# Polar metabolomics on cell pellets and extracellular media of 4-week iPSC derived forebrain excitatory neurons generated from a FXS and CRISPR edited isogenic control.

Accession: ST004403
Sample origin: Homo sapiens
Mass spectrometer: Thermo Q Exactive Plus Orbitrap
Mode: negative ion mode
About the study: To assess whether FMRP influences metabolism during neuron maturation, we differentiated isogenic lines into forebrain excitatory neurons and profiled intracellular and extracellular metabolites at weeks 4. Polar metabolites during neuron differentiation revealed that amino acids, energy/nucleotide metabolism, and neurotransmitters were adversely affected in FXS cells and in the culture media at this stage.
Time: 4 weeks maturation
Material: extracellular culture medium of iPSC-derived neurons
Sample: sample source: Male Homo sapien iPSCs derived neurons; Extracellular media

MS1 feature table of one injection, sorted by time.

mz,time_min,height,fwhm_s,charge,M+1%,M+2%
268.902,7.38,9.8e4,11,-,-,-
288.909,7.41,4.7e5,13,-,-,-
246.057,7.41,4.0e5,13,1,15,31
287.050,7.41,2.0e5,13,-,-,-
243.045,7.41,1.2e5,6,-,-,-
266.804,7.41,1.1e5,16,-,-,-
292.892,7.41,1.2e5,10,-,-,-
232.925,7.43,9.1e5,13,-,-,-
206.072,7.43,3.6e5,13,-,-,-
146.866,7.43,2.9e5,10,-,-,-
152.883,7.43,2.3e5,19,-,-,-
144.869,7.43,2.1e5,11,-,-,-
134.882,7.43,1.8e5,9,-,-,-
364.890,7.43,1.8e5,10,-,-,-
310.903,7.43,1.6e5,10,-,-,-
233.924,7.43,1.5e5,11,-,-,-
215.009,7.43,1.3e5,6,-,-,-
223.028,7.43,1.3e5,11,-,-,-
112.014,7.43,1.2e5,11,-,-,-
268.801,7.44,1.8e5,18,-,-,-
179.056,7.46,5.7e5,22,-,-,-
370.141,7.46,5.7e5,13,-,-,-
112.984,7.46,5.3e5,27,-,-,-
267.035,7.46,3.0e5,10,-,-,-
191.019,7.46,2.2e5,13,-,-,-
144.066,7.46,2.1e5,33,-,-,-
249.024,7.46,1.8e5,10,-,-,-
287.912,7.46,1.7e5,13,-,-,-
379.136,7.46,1.6e5,9,-,-,-
102.018,7.46,1.5e5,19,-,-,-
192.066,7.46,1.5e5,20,-,-,-
88.003,7.46,1.5e5,13,-,-,-
156.041,7.46,1.4e5,10,-,-,-
379.083,7.46,1.1e5,13,1,23,-
123.019,7.48,6.7e5,37,-,-,-
225.089,7.48,5.7e5,22,1,14,-
117.020,7.48,5.5e5,19,-,-,-
129.018,7.48,4.6e5,11,-,-,-
87.007,7.48,4.3e5,57,-,-,-
135.030,7.48,3.0e5,7,-,-,-
158.081,7.48,3.0e5,30,-,-,-
223.074,7.48,2.3e5,20,-,-,-
252.100,7.48,2.2e5,3,-,-,-
244.084,7.48,1.9e5,6,-,-,-
155.045,7.48,1.9e5,33,-,-,-
164.065,7.48,1.9e5,9,-,-,-
131.043,7.48,1.9e5,17,-,-,-
146.046,7.48,1.9e5,9,-,-,-
251.105,7.48,1.8e5,9,1,9,-
227.069,7.48,1.8e5,4,-,-,-
222.078,7.48,1.8e5,4,-,-,-
266.116,7.48,1.8e5,3,-,-,-
163.050,7.48,1.6e5,4,-,-,-
192.077,7.48,1.6e5,14,-,-,-
153.030,7.48,1.6e5,20,-,-,-
199.098,7.48,1.6e5,6,-,-,-
268.096,7.48,1.5e5,3,-,-,-
234.100,7.48,1.5e5,3,-,-,-
106.044,7.48,1.5e5,9,-,-,-
259.095,7.48,1.4e5,4,-,-,-
239.069,7.48,1.4e5,6,-,-,-
242.068,7.48,1.4e5,4,-,-,-
266.081,7.48,1.3e5,19,-,-,-
231.100,7.48,1.3e5,29,-,-,-
226.110,7.48,1.3e5,10,-,-,-
221.068,7.48,1.2e5,5,-,-,-
153.066,7.48,1.2e5,7,-,-,-
164.057,7.48,1.2e5,13,-,-,-
149.082,7.48,1.2e5,19,-,-,-
245.079,7.48,1.1e5,4,-,-,-
278.116,7.48,1.1e5,9,-,-,-
253.121,7.48,1.1e5,6,-,-,-
256.084,7.48,1.0e5,6,-,-,-
233.068,7.48,1.0e5,4,-,-,-
276.101,7.48,1.0e5,22,-,-,-
296.127,7.48,9.8e4,17,-,-,-
232.084,7.48,2.6e5,5,1,6,-
379.115,7.48,1.6e5,8,1,14,-
114.018,7.50,6.2e5,20,-,-,-
160.062,7.50,5.3e5,19,-,-,-
475.111,7.50,4.2e5,10,1,18,-
116.034,7.50,3.7e5,36,-,-,-
168.041,7.50,2.2e5,17,-,-,-
79.029,7.50,2.2e5,19,-,-,-
474.115,7.50,2.1e5,11,-,-,-
84.027,7.50,2.0e5,17,-,-,-
94.040,7.50,1.9e5,19,-,-,-
178.073,7.50,1.7e5,14,-,-,-
295.026,7.50,1.6e5,10,-,-,-
160.070,7.50,1.6e5,19,-,-,-
135.038,7.50,1.5e5,19,-,-,-
112.998,7.50,1.5e5,19,-,-,-
270.798,7.50,1.4e5,19,-,-,-
72.992,7.50,1.4e5,19,-,-,-
343.004,7.50,1.4e5,7,-,-,-
192.088,7.50,1.2e5,17,-,-,-
162.838,7.53,7.0e5,26,-,-,-
160.841,7.53,6.3e5,26,-,-,-
132.867,7.53,2.0e5,27,-,-,-
105.018,7.53,1.6e5,16,-,-,-
134.864,7.53,1.3e5,17,-,-,-
99.055,7.53,1.0e5,14,-,-,-
197.807,7.55,8.9e5,10,-,-,-
195.810,7.55,6.1e5,26,-,-,-
199.804,7.55,4.2e5,26,-,-,-
164.835,7.55,2.0e5,9,-,-,-
169.833,7.55,1.5e5,9,-,-,-
76.003,7.58,5.4e5,17,-,-,-
115.014,7.58,2.4e5,17,-,-,-
73.016,7.58,1.9e5,19,-,-,-
137.071,7.58,1.5e5,17,-,-,-
106.044,7.58,1.5e5,10,-,-,-
152.082,7.58,1.3e5,12,-,-,-
151.070,7.58,1.2e5,14,-,-,-
121.059,7.58,1.2e5,10,-,-,-
239.030,7.58,2.2e5,6,-,-,-
111.055,7.60,7.2e5,19,-,-,-
135.030,7.60,4.5e5,6,-,-,-
94.029,7.60,3.9e5,20,-,-,-
203.053,7.60,2.8e5,6,-,-,-
141.066,7.60,1.8e5,31,-,-,-
95.060,7.60,1.7e5,23,-,-,-
108.044,7.60,1.4e5,39,-,-,-
174.041,7.60,1.3e5,16,-,-,-
195.067,7.60,1.3e5,7,-,-,-
255.822,7.60,1.2e5,5,-,-,-
96.044,7.60,1.2e5,14,-,-,-
108.032,7.60,1.2e5,16,-,-,-
261.013,7.60,1.2e5,4,-,-,-
106.036,7.60,1.1e5,9,-,-,-
176.065,7.60,1.1e5,14,-,-,-
214.109,7.60,1.1e5,7,-,-,-
257.819,7.60,1.0e5,5,-,-,-
149.071,7.60,1.0e5,10,-,-,-
121.003,7.60,1.0e5,14,-,-,-
97.039,7.62,6.6e5,43,-,-,-
186.067,7.62,1.8e5,10,-,-,-
100.998,7.62,1.5e5,13,-,-,-
153.066,7.62,1.4e5,10,-,-,-
119.043,7.62,1.2e5,10,-,-,-
90.970,7.62,1.2e5,13,-,-,-
229.073,7.62,1.2e5,29,-,-,-
127.014,7.62,1.1e5,19,-,-,-
215.009,7.62,1.1e5,23,-,-,-
129.030,7.62,1.1e5,9,-,-,-
288.909,7.62,1.0e5,10,-,-,-
100.003,7.65,1.8e5,19,-,-,-
135.030,7.67,2.5e5,6,-,-,-
126.019,7.67,1.8e5,33,-,-,-
172.035,7.67,1.4e5,13,-,-,-
317.050,7.67,1.2e5,9,-,-,-
83.012,7.67,1.1e5,16,-,-,-
281.073,7.68,2.7e5,14,-,-,-
158.043,7.70,2.4e5,17,-,-,-
232.925,7.70,2.2e5,13,-,-,-
170.996,7.70,1.8e5,24,-,-,-
220.084,7.70,1.4e5,5,-,-,-
103.998,7.70,1.2e5,43,-,-,-
140.032,7.70,9.9e4,19,-,-,-
259.079,7.70,1.6e5,13,-,-,-
176.009,7.72,5.8e5,13,-,-,-
178.006,7.72,2.1e5,10,-,-,-
297.153,7.72,1.4e5,14,-,-,-
307.120,7.72,1.2e5,7,-,-,-
422.114,7.72,1.1e5,12,1,13,-
121.028,7.74,4.6e5,26,-,-,-
308.116,7.74,4.2e5,7,-,-,-
203.028,7.74,3.6e5,10,-,-,-
275.066,7.74,3.3e5,10,1,12,-
222.024,7.74,1.7e5,9,-,-,-
265.148,7.74,1.6e5,13,-,-,-
306.101,7.74,1.6e5,10,-,-,-
293.016,7.74,1.4e5,9,1,25,-
122.063,7.74,1.4e5,9,-,-,-
394.115,7.74,1.3e5,10,-,-,-
140.071,7.74,1.3e5,26,-,-,-
378.137,7.75,2.8e5,10,1,24,-
400.132,7.77,8.6e5,10,-,-,-
245.095,7.77,5.9e5,7,-,-,-
237.124,7.77,5.4e5,28,1,14,-
193.065,7.77,3.7e5,9,-,-,-
460.168,7.77,2.9e5,8,1,21,-
244.099,7.77,1.6e5,6,-,-,-
329.139,7.77,1.6e5,9,1,8,-
519.178,7.77,1.5e5,9,1,33,14
369.994,7.77,1.4e5,11,-,-,-
139.984,7.77,1.2e5,10,-,-,-
318.013,7.77,1.2e5,7,-,-,-
294.014,7.77,1.2e5,10,-,-,-
119.034,7.77,1.1e5,11,-,-,-
412.088,7.77,1.0e5,7,-,-,-
300.002,7.77,2.0e5,10,-,-,-
541.174,7.77,2.0e5,7,-,-,-
119.047,7.79,3.2e5,11,-,-,-
152.082,7.79,1.1e5,7,-,-,-
84.044,7.79,1.1e5,21,-,-,-
187.081,7.79,1.0e5,27,-,-,-
271.091,7.81,2.3e5,7,1,5,-
169.097,7.81,1.7e5,37,-,-,-
118.046,7.84,4.9e5,6,-,-,-
436.143,7.84,1.5e5,6,1,13,-
290.089,7.86,2.5e5,11,1,19,-
154.053,7.86,1.4e5,16,-,-,-
154.071,7.86,1.3e5,20,-,-,-
310.115,7.86,1.1e5,8,-,-,-
307.103,7.86,1.1e5,10,-,-,-
94.003,7.89,7.9e5,6,-,-,-
164.046,7.89,5.5e5,16,-,-,-
117.019,7.89,5.1e5,6,-,-,-
143.107,7.89,4.7e5,342,-,-,-
100.039,7.89,4.3e5,36,-,-,-
135.030,7.89,4.2e5,6,-,-,-
76.003,7.89,4.1e5,10,-,-,-
160.062,7.89,3.8e5,6,-,-,-
110.043,7.89,3.4e5,14,-,-,-
115.014,7.89,3.4e5,4,-,-,-
76.987,7.89,3.2e5,4,-,-,-
104.024,7.89,3.2e5,6,-,-,-
154.066,7.89,3.0e5,17,-,-,-
165.077,7.89,3.0e5,11,-,-,-
177.041,7.89,2.7e5,26,-,-,-
109.003,7.89,2.7e5,4,-,-,-
143.035,7.89,2.3e5,10,-,-,-
79.029,7.89,2.1e5,9,-,-,-
148.062,7.89,2.1e5,21,-,-,-
84.019,7.89,2.1e5,6,-,-,-
190.062,7.89,2.0e5,4,-,-,-
119.035,7.89,1.9e5,6,-,-,-
97.003,7.89,1.8e5,6,-,-,-
125.071,7.89,1.7e5,16,-,-,-
182.056,7.89,1.6e5,13,-,-,-
168.041,7.89,1.5e5,7,-,-,-
207.088,7.89,1.5e5,14,-,-,-
108.032,7.89,1.5e5,13,-,-,-
137.054,7.89,1.5e5,23,-,-,-
212.057,7.89,1.5e5,10,-,-,-
144.019,7.89,1.4e5,7,-,-,-
153.066,7.89,1.4e5,10,-,-,-
141.030,7.89,1.4e5,20,-,-,-
164.065,7.89,1.3e5,9,-,-,-
106.048,7.89,1.3e5,23,-,-,-
139.014,7.89,1.3e5,7,-,-,-
167.057,7.89,1.3e5,4,-,-,-
168.077,7.89,1.3e5,11,-,-,-
178.073,7.89,1.2e5,7,-,-,-
160.070,7.89,1.2e5,9,-,-,-
96.044,7.89,1.1e5,13,-,-,-
233.068,7.89,1.1e5,4,-,-,-
138.019,7.89,1.1e5,23,-,-,-
265.085,7.89,1.0e5,4,-,-,-
102.018,7.89,9.7e4,10,-,-,-
110.071,7.91,6.3e5,23,-,-,-
160.081,7.91,3.5e5,21,-,-,-
171.006,7.91,3.3e5,11,-,-,-
239.040,7.91,2.6e5,16,-,-,-
317.085,7.91,1.5e5,7,1,5,-
318.096,7.91,1.9e5,11,-,-,-
155.058,7.93,5.4e5,20,-,-,-
309.132,7.93,2.9e5,15,-,-,-
334.126,7.93,2.4e5,13,-,-,-
366.049,7.93,2.1e5,11,-,-,-
411.165,7.93,1.1e5,7,1,30,-
228.089,7.96,4.0e5,3,1,4,-
243.100,7.96,2.7e5,3,-,-,-
226.073,7.96,2.4e5,3,-,-,-
255.100,7.96,2.3e5,7,-,-,-
232.084,7.96,2.2e5,3,-,-,-
267.100,7.96,1.9e5,3,-,-,-
220.084,7.96,1.8e5,3,-,-,-
227.068,7.96,1.8e5,4,-,-,-
253.084,7.96,1.8e5,4,-,-,-
227.105,7.96,1.7e5,4,-,-,-
189.041,7.96,1.6e5,17,-,-,-
269.116,7.96,1.5e5,7,-,-,-
256.096,7.96,1.3e5,13,-,-,-
121.059,7.96,1.3e5,19,-,-,-
256.084,7.96,1.2e5,4,-,-,-
249.089,7.96,1.2e5,7,-,-,-
215.057,7.96,1.2e5,10,-,-,-
222.078,7.96,1.1e5,5,-,-,-
189.089,7.96,9.9e4,6,-,-,-
296.127,7.96,9.7e4,9,-,-,-
176.043,7.98,9.0e5,11,-,-,-
367.047,7.98,3.4e5,15,-,-,-
328.028,7.98,2.2e5,16,-,-,-
353.096,7.98,1.7e5,10,1,7,-
172.957,8.00,6.7e5,11,-,-,-
156.065,8.00,2.9e5,26,-,-,-
154.946,8.00,2.1e5,11,-,-,-
216.036,8.00,1.7e5,10,-,-,-
228.990,8.00,9.8e4,17,-,-,-
365.052,8.03,8.5e5,17,-,-,-
346.056,8.03,1.8e5,10,1,7,-
281.116,8.03,1.1e5,3,-,-,-
325.126,8.05,1.2e5,7,-,-,-
370.087,8.06,1.6e5,7,1,12,-
344.096,8.06,1.1e5,6,-,-,-
227.992,8.08,1.8e5,34,-,-,-
207.036,8.08,1.1e5,7,-,-,-
165.018,8.10,3.2e5,13,-,-,-
229.084,8.10,2.2e5,9,-,-,-
118.004,8.10,2.1e5,11,-,-,-
218.104,8.10,1.8e5,19,-,-,-
490.165,8.10,1.6e5,9,1,14,-
168.041,8.10,1.5e5,7,-,-,-
149.082,8.10,1.5e5,7,-,-,-
144.019,8.10,1.4e5,10,-,-,-
84.027,8.10,1.3e5,21,-,-,-
146.024,8.10,1.2e5,257,-,-,-
239.140,8.10,1.2e5,102,-,-,-
195.067,8.10,1.2e5,7,-,-,-
152.082,8.10,1.2e5,10,-,-,-
301.059,8.10,1.1e5,9,-,-,-
231.100,8.10,1.1e5,3,-,-,-
186.041,8.10,1.1e5,14,-,-,-
107.060,8.10,1.1e5,17,-,-,-
280.096,8.10,1.1e5,4,-,-,-
127.014,8.10,1.1e5,7,-,-,-
239.069,8.10,1.0e5,5,-,-,-
119.043,8.10,1.0e5,7,-,-,-
143.045,8.10,1.0e5,17,-,-,-
194.056,8.10,1.0e5,7,-,-,-
238.073,8.10,9.7e4,3,-,-,-
167.043,8.12,6.8e5,19,-,-,-
103.002,8.12,3.0e5,13,-,-,-
319.027,8.12,2.7e5,13,-,-,-
335.095,8.12,1.2e5,12,-,-,-
175.024,8.15,5.8e5,13,-,-,-
121.028,8.15,4.7e5,82,-,-,-
292.059,8.15,2.8e5,7,1,5,-
297.009,8.15,2.7e5,9,1,3,-
361.087,8.15,2.6e5,9,1,17,-
72.992,8.15,2.2e5,17,-,-,-
291.131,8.15,1.5e5,9,-,-,-
481.165,8.15,3.2e5,10,1,22,-
374.987,8.15,1.1e5,9,1,14,-
146.058,8.17,3.6e5,10,-,-,-
101.071,8.17,2.2e5,11,-,-,-
163.024,8.17,1.9e5,13,-,-,-
459.170,8.17,1.7e5,9,-,-,-
329.087,8.17,1.4e5,10,-,-,-
157.013,8.17,1.4e5,11,-,-,-
99.055,8.17,1.1e5,33,-,-,-
83.012,8.17,9.9e4,36,-,-,-
84.044,8.19,1.1e5,26,-,-,-
543.138,8.20,1.8e5,7,1,25,7
117.019,8.22,3.4e5,10,-,-,-
655.231,8.22,1.8e5,9,1,23,-
535.152,8.22,8.6e5,9,1,21,5
450.129,8.22,1.0e5,9,-,-,-
115.075,8.24,5.6e5,133,-,-,-
162.078,8.24,2.4e5,20,-,-,-
155.035,8.24,2.4e5,7,-,-,-
170.046,8.24,1.7e5,6,-,-,-
158.054,8.24,1.6e5,6,-,-,-
84.019,8.24,1.5e5,24,-,-,-
187.098,8.24,1.4e5,45,-,-,-
187.073,8.24,1.3e5,6,-,-,-
168.041,8.24,1.3e5,24,-,-,-
189.041,8.24,1.2e5,6,-,-,-
113.034,8.27,5.8e5,26,-,-,-
299.097,8.29,2.7e5,10,1,14,-
509.161,8.29,2.7e5,10,-,-,-
562.218,8.29,2.3e5,13,1,27,-
377.086,8.29,8.9e5,13,-,-,-
683.226,8.29,4.8e5,7,1,30,10
379.083,8.29,2.7e5,12,-,-,-
387.115,8.29,1.3e5,10,-,-,-
228.089,8.34,5.0e5,3,-,-,-
225.089,8.34,4.9e5,3,1,4,-
255.100,8.34,3.4e5,7,-,-,-
229.084,8.34,3.2e5,3,-,-,-
241.084,8.34,2.8e5,9,-,-,-
230.105,8.34,2.7e5,3,-,-,-
243.100,8.34,2.6e5,3,-,-,-
226.073,8.34,2.4e5,9,-,-,-
232.084,8.34,2.4e5,9,-,-,-
223.074,8.34,2.3e5,7,-,-,-
242.105,8.34,2.1e5,9,-,-,-
240.089,8.34,2.0e5,10,-,-,-
253.084,8.34,2.0e5,9,-,-,-
239.105,8.34,1.9e5,21,-,-,-
218.104,8.34,1.9e5,17,-,-,-
230.068,8.34,1.9e5,7,-,-,-
244.084,8.34,1.9e5,7,-,-,-
220.084,8.34,1.8e5,3,-,-,-
267.100,8.34,1.8e5,7,-,-,-
227.105,8.34,1.8e5,7,-,-,-
269.116,8.34,1.7e5,9,-,-,-
224.094,8.34,1.7e5,3,-,-,-
257.116,8.34,1.7e5,7,-,-,-
246.100,8.34,1.7e5,6,-,-,-
153.029,8.34,1.6e5,6,-,-,-
251.105,8.34,1.6e5,9,-,-,-
252.100,8.34,1.6e5,10,-,-,-
164.065,8.34,1.5e5,39,-,-,-
106.048,8.34,1.5e5,23,-,-,-
282.111,8.34,1.5e5,10,-,-,-
378.089,8.34,1.4e5,13,-,-,-
249.089,8.34,1.4e5,7,-,-,-
